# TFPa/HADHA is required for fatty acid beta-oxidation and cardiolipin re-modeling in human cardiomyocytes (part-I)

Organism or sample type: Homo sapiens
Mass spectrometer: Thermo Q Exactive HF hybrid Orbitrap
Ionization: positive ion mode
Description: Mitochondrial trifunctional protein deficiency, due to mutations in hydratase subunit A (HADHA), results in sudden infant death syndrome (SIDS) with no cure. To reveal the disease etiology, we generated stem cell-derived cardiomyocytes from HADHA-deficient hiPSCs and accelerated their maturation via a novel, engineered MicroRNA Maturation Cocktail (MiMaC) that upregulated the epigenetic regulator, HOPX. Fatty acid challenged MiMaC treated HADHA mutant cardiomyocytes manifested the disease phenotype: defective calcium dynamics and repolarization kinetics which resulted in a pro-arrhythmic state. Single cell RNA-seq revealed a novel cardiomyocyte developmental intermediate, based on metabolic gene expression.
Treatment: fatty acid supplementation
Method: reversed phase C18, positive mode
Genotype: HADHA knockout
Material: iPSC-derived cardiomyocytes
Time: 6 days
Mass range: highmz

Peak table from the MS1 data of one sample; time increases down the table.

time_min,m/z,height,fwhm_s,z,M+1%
5.31,1589.0889,4.4e5,3,-,-
5.32,1468.1321,2.1e8,3,1,90
5.33,1484.1044,9.3e7,4,1,91
5.33,1500.0776,3.8e7,4,1,98
5.33,1590.1084,5.1e6,5,1,101
5.33,1506.0817,3.1e6,3,1,85
5.33,1560.1358,2.9e6,6,1,105
5.33,1504.1603,2.3e6,4,1,78
5.33,1616.1199,1.3e6,4,1,68
5.33,1586.1538,9.9e5,4,1,97
5.33,1599.1345,5.7e5,2,-,-
5.33,1549.1204,5.1e5,5,-,-
5.33,1523.0581,8.3e5,3,1,72
5.33,1484.3204,7.5e5,3,1,96
5.34,1526.0884,3.0e6,3,1,90
5.35,1494.1469,1.3e8,3,1,92
5.35,1434.0875,1.4e6,3,1,81
5.35,1494.3666,6.4e5,2,-,-
5.36,1510.1208,7.3e7,3,1,95
5.36,1528.1507,2.9e6,3,1,109
5.36,1596.1942,2.2e6,3,1,105
5.36,1532.0915,2.1e6,2,1,97
5.36,1451.0664,1.4e6,3,1,58
5.36,1573.1897,1.2e6,4,-,-
5.36,1625.1576,7.5e5,3,1,108
5.37,1536.1332,7.5e6,4,-,-
5.37,1600.1489,4.2e6,7,1,92
5.37,1906.4234,8.7e5,2,1,82
5.37,1906.9191,7.5e5,4,-,-
5.37,1491.1932,7.1e5,3,1,124
5.37,1895.4275,4.8e5,3,-,-
5.38,1531.6514,1.7e6,4,1,92
5.38,1517.2035,8.1e5,3,-,-
5.38,1547.6283,7.6e5,5,2,100
5.38,1540.1526,7.5e5,3,-,-
5.39,1460.1045,9.7e6,5,1,93
5.39,1923.4394,8.2e5,5,-,-
5.39,1919.4249,7.7e5,4,-,-
5.39,1543.6492,6.0e5,2,-,-
5.39,1543.1441,6.9e6,5,-,-
